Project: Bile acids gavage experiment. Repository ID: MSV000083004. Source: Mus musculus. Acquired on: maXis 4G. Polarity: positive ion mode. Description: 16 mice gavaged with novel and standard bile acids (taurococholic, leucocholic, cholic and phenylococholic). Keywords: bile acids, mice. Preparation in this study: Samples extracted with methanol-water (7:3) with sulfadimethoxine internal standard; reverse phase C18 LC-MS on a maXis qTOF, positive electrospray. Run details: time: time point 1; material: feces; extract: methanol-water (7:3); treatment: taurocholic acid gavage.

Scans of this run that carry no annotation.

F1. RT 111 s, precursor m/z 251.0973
over 10%	234.9504 216.9384 198.9279 120.0871
up to 10%	248.9344 146.0623 199.9342 182.9327 116.9327 190.0446 196.0150 243.0249 146.0352 163.0169

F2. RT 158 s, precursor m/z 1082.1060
over 10%	144.0833 161.1082 145.0848
up to 10%	162.1148 823.3272 161.0790 165.0980 341.0943 578.2592 915.4363 792.2230 926.5555 367.0863 614.1985

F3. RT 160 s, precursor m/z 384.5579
over 10%	136.0649 137.0637 257.0087 130.0885
up to 10%	116.0744 152.0778 379.0318 148.1121 207.0785 237.1229 163.0415 200.1426 315.1035 188.0776

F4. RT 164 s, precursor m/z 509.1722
over 10%	170.0610 214.0877 215.0849 210.0866 256.0976 196.0756 158.0619 186.0936 144.0771 171.0622 269.0953 197.0836 172.0797 168.0779

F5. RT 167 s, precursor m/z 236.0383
over 10%	162.0565 164.0719 134.0622 144.0491 163.0604
up to 10%	146.0626 116.0542 136.0795 220.0279 228.0196 202.0195 210.0447 165.0739 200.0113

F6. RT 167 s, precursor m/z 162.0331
over 10%	116.0538 144.0476 89.0437 134.0632 117.0537 133.0539
up to 10%	115.0452 146.0692 118.0678 145.0489 107.0539

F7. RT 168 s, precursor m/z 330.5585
over 10%	162.0567 282.0280 208.0614 300.0382 256.0503 163.0598 238.0387 246.0076 254.0329
up to 10%	264.0184 283.0298 236.0227 164.0740 220.0274

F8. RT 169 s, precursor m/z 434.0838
over 10%	230.0417 208.0612 162.0567 282.0280 300.0384 209.0642
up to 10%	163.0592 246.0049 264.0177 283.0316

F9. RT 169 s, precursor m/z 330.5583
over 10%	162.0570 282.0275 208.0619 300.0386 256.0482 264.0179 238.0383 246.0077
up to 10%	254.0338 163.0601 283.0295 202.0181 164.0717 220.0274

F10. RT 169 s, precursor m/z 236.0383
over 10%	162.0567 116.0555 202.0201 144.0438 163.0619 220.0304
up to 10%	226.0358 122.0655 164.0726 228.0191 136.0805 210.0108 184.0093 146.0619

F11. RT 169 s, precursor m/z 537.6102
over 10%	208.0606 471.0695 453.0587 209.0646
up to 10%	162.0562 472.0746 440.2500

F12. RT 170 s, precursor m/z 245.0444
over 10%	162.0571 164.0727 202.0178 228.0533 210.0450 208.0603 220.0291 238.0378 130.0731 236.0240 209.0940
up to 10%	93.0739 230.0779 192.0359

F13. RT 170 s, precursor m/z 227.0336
over 10%	162.0569 163.0605 210.0440 135.0473 184.9676
up to 10%	144.0483 116.0511 146.0626 179.1218 176.9822 145.0499 220.0272 179.0822 138.0565

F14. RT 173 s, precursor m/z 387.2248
over 10%	136.0737 156.0767 215.1529 116.0748 143.1202 87.0601 131.0929 162.0562 385.2259 165.0643 157.1355 271.1137 112.0892 144.1068

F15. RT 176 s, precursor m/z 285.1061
over 10%	134.1001 84.0864 106.0679 110.0782 160.0756
up to 10%	183.1532 153.0640 97.0802 162.0907 107.0546 124.0488 152.0397 234.9550 145.0798

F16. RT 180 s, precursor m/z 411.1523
over 10%	295.0598 187.0408 296.0653 215.1394 249.0498 217.1568 223.0730
up to 10%	269.0770 110.0763 179.1196 277.0466 205.0642 251.0703 192.0956

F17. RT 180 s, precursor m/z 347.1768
over 10%	330.1206 244.1087 132.0469 188.0942 329.1129 331.1201 345.1754 175.1202 285.1226 332.1119 133.0536 327.1151 199.1081
up to 10%	286.1409

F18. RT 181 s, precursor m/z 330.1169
over 10%	132.0471 105.0619 137.0512 244.1085 120.0841 104.0552 133.0499 330.1185
up to 10%	216.1135 120.0474 112.0648 106.0635 245.1120 103.0588

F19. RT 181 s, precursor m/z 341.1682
over 10%	108.0483 126.0575 122.0642 166.0509 138.0594 297.1383 251.1349 110.0736 136.0804 124.0444 132.0470 152.0730 180.0801 120.0857

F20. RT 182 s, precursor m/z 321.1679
over 10%	319.1650 219.1149 277.1287 120.0825 220.1175 162.0541 84.0872 136.0777 147.0919 211.1123
up to 10%	301.1256 256.0526 194.1121 165.1103

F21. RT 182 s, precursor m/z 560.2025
over 10%	323.0894 201.0538 422.1575 439.1837 256.0604 394.1584 298.1094 423.1614 440.1855 324.0916 291.0649 297.1121 202.0594
up to 10%	129.1039

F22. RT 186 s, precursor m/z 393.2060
over 10%	393.2069 120.0855 216.0890 130.0875 84.0873 166.0633 201.1303 110.0794 86.1014 130.0682 136.0594 129.1077 136.0748 147.1144

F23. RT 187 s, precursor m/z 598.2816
over 10%	156.0783 177.0561 267.1675 110.0760 443.2210 293.1469 137.0612
up to 10%	250.1420 145.0317 268.1699 157.0805 244.1202 311.0768 178.0594

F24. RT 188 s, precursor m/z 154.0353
over 10%	146.0619 128.0520 145.0541 132.0453
up to 10%	101.0434 107.0565 129.0616 131.0666 103.0599 117.0573 148.0654 119.0517

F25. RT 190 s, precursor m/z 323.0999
over 10%	162.0566 163.0591 144.0458
up to 10%	116.0522

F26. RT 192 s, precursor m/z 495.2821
over 10%	183.1155 228.1339 86.1016 200.1412 260.1936 493.2729 466.2673 211.1132 129.1057 487.3159 136.0752 374.2415 258.1074 371.1976

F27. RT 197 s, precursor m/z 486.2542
over 10%	206.1182 205.1349 107.0524 207.1198 277.1918 220.1332 294.2178 442.2654
up to 10%	162.0583 116.0748 276.2058 279.1317 284.1193 211.1087

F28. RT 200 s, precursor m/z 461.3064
over 10%	135.1199 133.1036 136.0771 459.2169 195.1384
up to 10%	86.1014 201.1217 136.1217 177.1296 183.1211 149.1353 107.0555 225.0905 125.0661

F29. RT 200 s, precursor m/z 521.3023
over 10%	185.1290 272.1592 169.1386 519.2646 185.0949 197.1302 157.1000 253.1542 360.1904 293.1384 157.1350 201.1228 116.0770 266.1472

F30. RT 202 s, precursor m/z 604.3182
over 10%	206.1185 520.2788 275.1749 150.0945 550.2946 180.1049 521.2804 366.2163 207.1207 236.1133 384.2245 162.0919 216.1229 276.1804

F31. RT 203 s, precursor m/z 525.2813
over 10%	525.2870 299.1040 166.0901 215.1407 110.0747
up to 10%	295.0992 480.2464 206.1174 265.1542 138.0564 219.0520 179.0944 218.0992 183.1462

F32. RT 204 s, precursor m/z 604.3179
over 10%	206.1187 520.2786 550.2912 150.0940 275.1760 604.3214 180.1038 521.2806 162.0915 277.1904 198.1117 551.2939 532.2814 216.1221

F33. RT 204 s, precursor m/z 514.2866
over 10%	206.1192 278.1371 277.1902 514.2900 136.0767 278.1961 277.1566 86.1013 220.1354 259.1390 279.1483 140.0731 294.2120 260.1346

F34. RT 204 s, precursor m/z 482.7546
over 10%	187.1449 215.1400 136.0774 225.0778 425.2119 481.2280 251.1245 188.1452 213.1214 338.1794 175.1216 116.0749 253.1518 384.1917

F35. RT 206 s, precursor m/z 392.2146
over 10%	98.1010 199.1443 171.1501 142.1279 120.0866 259.0816 200.1452 110.0729 132.0871
up to 10%	155.1169 136.0816 289.1273 181.1380 91.0587

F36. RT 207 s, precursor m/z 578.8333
over 10%	214.1552 367.2327 242.1496 197.1301 395.2335 299.1715 248.1597 147.1129 225.1188 368.2378 196.1473 185.1662 215.1553 576.3438

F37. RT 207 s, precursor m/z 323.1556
over 10%	136.0791 164.0731 124.0796 137.0810
up to 10%	216.1714 107.0515 140.0727 256.0532 182.0804 129.0742 77.0429 132.0467 222.1283 116.0746

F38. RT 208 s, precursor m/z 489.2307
over 10%	489.2315 297.1110 346.1241 215.0870 177.0547 255.0960 181.0504 208.1050 116.0756 298.1240 471.2202 354.1678 181.0989 205.0930

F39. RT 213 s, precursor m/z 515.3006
over 10%	206.1177 277.1877 260.1270 146.0824 220.1321 259.1685 294.2195 278.1385 496.2804 348.2272 277.1564 147.0829 207.1204 107.0551

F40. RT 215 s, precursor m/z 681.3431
over 10%	681.3502 253.1548 541.3098 429.2000 215.1411 679.3235 207.1236 180.1040 401.1963 214.1291 479.2188
up to 10%	678.3104 213.1238 159.0848

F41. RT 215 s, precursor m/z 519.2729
over 10%	211.1452 116.0750 120.0853 263.1410 229.1546 183.1499 212.1430 239.1407 230.1534
up to 10%	86.1020 194.0996 371.1076 136.0829 173.1313

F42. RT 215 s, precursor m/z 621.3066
over 10%	540.0045 263.1382 477.9887 136.0757 295.1649 265.1535 323.1597 116.0741 207.1118 279.1339 558.0170 313.1723 120.0826 269.9345

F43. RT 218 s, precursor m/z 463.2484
over 10%	463.2521 366.1978 320.1929 267.1364 248.1332 266.1457 221.1276 116.0728 367.2108 120.0844 158.0821 321.1965 136.0696 265.0883

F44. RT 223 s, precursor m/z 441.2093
over 10%	225.0908 98.0646 267.1028 441.2107 157.1110 285.1132 120.0854 283.1013 223.0788 140.0852 147.0479 251.0690 176.1072 268.1127

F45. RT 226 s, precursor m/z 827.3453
over 10%	575.1954 576.2048 411.1557 303.1691 295.0602 213.1245 547.2026 263.1381 253.1538 383.1374 716.3373 180.0995 465.1633 827.3492

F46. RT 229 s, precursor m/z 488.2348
over 10%	166.0515 138.0569 122.0627 108.0486 148.0431 126.0588 295.1640
up to 10%	167.0544 120.0848 217.1327 488.2371 170.1197

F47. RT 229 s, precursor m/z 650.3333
over 10%	247.1278 263.1376 360.2117 250.1226 229.1214 363.2140 145.0997 388.2042 248.1326 316.1887 116.0732 100.0800 257.1164 180.1024

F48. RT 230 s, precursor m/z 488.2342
over 10%	166.0516 138.0573 122.0640 126.0586 295.1642 167.0540 120.0829
up to 10%	86.1007 108.0504 217.1368 148.0421 277.1566 488.2329 180.1015

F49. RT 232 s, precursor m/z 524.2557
over 10%	218.1024 331.1833 200.0918 219.1040 190.1107
up to 10%	116.0755 215.1089 120.0843 228.0877 86.1030 245.1133 180.1035 313.1725 110.0741

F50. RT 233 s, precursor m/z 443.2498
over 10%	206.1178 295.1982 107.0547 130.1259 207.1208 278.1738
up to 10%	277.1905 180.1068 296.2030 149.0603

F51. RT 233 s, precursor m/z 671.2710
over 10%	343.1656 671.2782 339.1186 467.2329 466.2345 373.0921 344.1680
up to 10%	303.1700 229.1542 380.1789 138.0588 156.0835 293.1174 669.3260

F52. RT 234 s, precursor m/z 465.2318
over 10%	465.2350
up to 10%	272.0770 180.1037 156.0795 377.1331 343.1313 150.0656 254.0669 170.0602 253.1208 379.1654 395.1447 187.1472 120.0820

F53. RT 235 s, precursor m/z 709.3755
over 10%	709.3790 267.1694 443.2193 250.1437 415.2241
up to 10%	180.0983 426.1891 268.1745 444.2128 398.1962 691.3740 427.1943 327.1194 264.1398

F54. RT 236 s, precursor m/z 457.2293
over 10%	206.1180 107.0524 144.1039 126.0936 207.1185 291.1740 292.1584 143.1212 309.1825
up to 10%	137.0614 100.0762 116.0758 310.1844 98.0654

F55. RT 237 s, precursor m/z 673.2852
over 10%	344.1715 673.2889 343.1634 548.2020 345.1760 469.2549
up to 10%	549.2060 470.2612 177.0571 180.1022 468.2431 267.1664

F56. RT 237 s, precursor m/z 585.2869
over 10%	166.0512 295.1644 585.2874 122.0638 138.0556 167.0549 251.1392
up to 10%	120.0849 277.1565 126.0576 108.0476 180.1078 583.3759 541.2725

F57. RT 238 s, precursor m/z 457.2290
over 10%	206.1174 134.0634 126.0955 107.0533 144.1064 309.1784 291.1682 292.1562 86.1021 194.0857
up to 10%	255.1084 180.1052 136.0636 215.0742

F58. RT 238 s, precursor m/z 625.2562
over 10%	320.1115 622.0267 290.1017 321.1136 623.0265 180.1033
up to 10%	218.1003 477.9837 540.0066 120.0882 331.1886 262.1057 501.1763

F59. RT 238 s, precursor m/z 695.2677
over 10%	695.2703 570.1886 405.1127 344.1714 180.1007 120.0859 343.1644 303.1650 571.1817 572.1930 393.1113 361.1769 353.1050 415.1530

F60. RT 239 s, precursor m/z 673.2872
over 10%	673.2926 344.1705 548.2078 180.1011 469.2609 343.1674 345.1801 120.0852 549.2115 263.1418 267.1670 319.1645 470.2554 333.1753

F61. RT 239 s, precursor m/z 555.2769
over 10%	136.0423 265.1561 221.1297
up to 10%	511.2593 120.0807 555.2808 144.1016 249.1289 137.0378 179.0701 266.1617 110.0746 180.1037 553.3533

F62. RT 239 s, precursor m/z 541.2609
over 10%	251.1397 166.0505 144.1050 541.2573 120.0832 123.0590 416.2207 122.0609 180.1057 234.0749 233.1263 126.0607 252.1422 253.1405

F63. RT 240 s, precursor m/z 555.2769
over 10%	136.0428 265.1512 180.1053 311.1770 263.1399 116.0740 148.0045
up to 10%	266.1484 511.2478 225.1637 260.0864 123.0469 187.1459 299.0929

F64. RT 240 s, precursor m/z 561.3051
over 10%	120.0846 292.1257 274.1179 207.1117 411.2061 235.1089 559.3227 561.3122 177.1017 342.2145 293.1257 236.1166 264.1303 515.3231

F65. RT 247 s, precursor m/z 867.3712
over 10%	867.3769 257.1138 285.1083 215.1032 317.1341 184.0734 229.1520 289.1364 263.1325 376.1983 303.1744
up to 10%	538.2748 254.1605 299.1262

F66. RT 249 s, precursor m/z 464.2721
over 10%	187.1459 156.0790 110.0757 197.1310 188.1483
up to 10%	199.1450 159.1190 142.1280 180.0988 262.0726 189.1451 120.0832 231.1107 104.0597

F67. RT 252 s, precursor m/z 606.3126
over 10%	206.1183 277.1914 440.2538 458.2651 441.2509 236.1260 466.2347 606.3167
up to 10%	278.1931 207.1215 359.1590 459.2708 442.2675 468.2457

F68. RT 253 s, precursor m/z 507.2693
over 10%	382.2596 221.1542 507.2760 185.1326 180.1039 126.0273 203.1408 175.1511 137.1004 144.1071 505.3180 116.0728 85.0342 214.1640

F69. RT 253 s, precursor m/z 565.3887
over 10%	565.3911 563.3471 180.1004 193.1082 120.0835
up to 10%	307.1866 484.3030 158.0927 116.0716 192.1051 189.0960 173.1385 272.1060 159.1144

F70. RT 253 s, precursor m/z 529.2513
over 10%	148.0063 180.1019 529.2586 213.1577 120.0820 345.1679 470.1881 368.1503 450.2837 260.1508 263.1352 468.2519 145.1049 261.1571

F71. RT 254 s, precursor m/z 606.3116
over 10%	206.1188 277.1908 440.2524 458.2632 441.2504 207.1199 459.2670
up to 10%	278.1938 236.1277 442.2585 606.3196 359.1574 293.1868 424.2604

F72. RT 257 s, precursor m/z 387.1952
over 10%	387.1991 385.1799
up to 10%	353.2501 183.0430 158.1036 107.0889 353.1914 224.0576 180.1011 123.0851 157.1052 139.0904 311.2011 277.1007

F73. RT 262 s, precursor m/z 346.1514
over 10%	169.0779 215.0816 269.1080 283.1227 130.0718 170.0802 284.1232
up to 10%	285.1348 168.0820 270.1091 167.0732 257.1043 271.1193 132.0824

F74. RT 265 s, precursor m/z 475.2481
over 10%	475.2504
up to 10%	180.1011 351.1797 369.1947 247.0815 181.1099 271.1185 135.1186 229.1597 433.1525 287.1453 187.1435 151.0778 206.0954

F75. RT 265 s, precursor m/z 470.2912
over 10%	215.1288 180.1049 156.0794 216.1357
up to 10%	133.1035 137.0640 347.1479 107.0918 187.1498 247.0853 175.1199 303.1781 468.3091 142.0681

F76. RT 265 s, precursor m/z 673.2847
over 10%	383.1275 180.1038 303.1715 384.1305 181.1077 468.2459 304.1679 344.1765
up to 10%	653.2296 265.1482 469.2485 183.0755 260.1295 251.1038

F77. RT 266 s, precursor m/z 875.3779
over 10%	875.3837 593.3341
up to 10%	591.3185 594.3306 592.3153 261.1243 469.2464 872.3969 267.1706 614.2625 213.1302 410.1595 303.1655 605.2814

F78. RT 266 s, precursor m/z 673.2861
over 10%	383.1255 180.1016 303.1682 468.2542 384.1261
up to 10%	293.2112 304.1717 344.1755 263.1398 301.1460 166.0858 343.1613 469.2418 594.3256

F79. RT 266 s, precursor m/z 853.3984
over 10%	587.2377 617.2468 323.0892 439.1823 588.2424 618.2565 324.0938 853.3927 589.2534 315.1318 463.1908 593.3303 440.1877 590.2557

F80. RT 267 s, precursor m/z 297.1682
over 10%	285.1587 124.0789 110.0643 125.0880 136.0790 126.0954 164.0729 180.1023 211.1239 96.0870 286.1609 271.1397 283.1454 225.1376

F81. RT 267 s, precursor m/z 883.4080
over 10%	617.2471 323.0909 618.2505 439.1843 589.2540 493.1931 315.1332
up to 10%	883.4125 619.2554 324.0941 267.1733 440.1886 590.2587 422.1599

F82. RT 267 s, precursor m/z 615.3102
over 10%	365.1441 615.3104 490.2271 613.2999 366.1489 491.2350 202.0844 325.1510 313.1505 492.2459 367.1585 190.0849 493.2526 327.1590

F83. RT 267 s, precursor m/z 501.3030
over 10%	245.1649 217.1708 273.1585 134.0997 246.1695 116.0745 98.1010 132.0829
up to 10%	229.1540 228.0487 274.1628 180.1027 218.1729

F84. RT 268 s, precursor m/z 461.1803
over 10%	120.0836 116.0734 170.1199 253.0851 263.1363 387.0693 228.0453 198.1077 369.0621 461.1858 171.1234 388.0735 343.1687 271.0949

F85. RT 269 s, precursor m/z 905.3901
over 10%	905.3915 903.3737
up to 10%	353.0993 593.3342 591.2958 303.1655 575.1959 482.2243 442.1851 594.3379 209.0768 532.1965 483.2248 295.2070

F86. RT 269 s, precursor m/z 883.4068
over 10%	617.2455 618.2429 323.0899 439.1821 589.2474 315.1310 615.2366 437.1611 493.1949 619.2552 440.1872
up to 10%	883.3948 180.1050 422.1495

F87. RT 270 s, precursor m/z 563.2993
over 10%	563.3002 192.1013 561.3334 180.1001
up to 10%	137.0604 177.0547 305.1818 211.1455 259.1055 116.0737 130.0856 561.2543 261.1195 120.0843

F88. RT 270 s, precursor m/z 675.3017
over 10%	383.1248 180.1030 384.1288 470.2615
up to 10%	181.1092 385.1295 305.1900 383.0616 166.0856 673.2760

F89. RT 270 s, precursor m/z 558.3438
over 10%	215.1283 192.1033 303.1801 305.1812 180.1050 259.1508
up to 10%	125.0990 216.1319 369.0656 495.2802 269.1485 297.1417 260.1540 167.1047

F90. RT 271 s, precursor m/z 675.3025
over 10%	383.1249 180.1029 384.1263 303.1650
up to 10%	181.1059 470.2647 177.0569 385.1258 120.0840 468.2468 345.1810 673.2666 305.1885 673.3639

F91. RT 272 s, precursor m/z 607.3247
over 10%	607.3277
up to 10%	180.1036 303.1681 263.1329 313.1712 605.1743 314.1699 315.1386 466.2291 605.3796 604.2954 181.1051 166.0913 264.1410
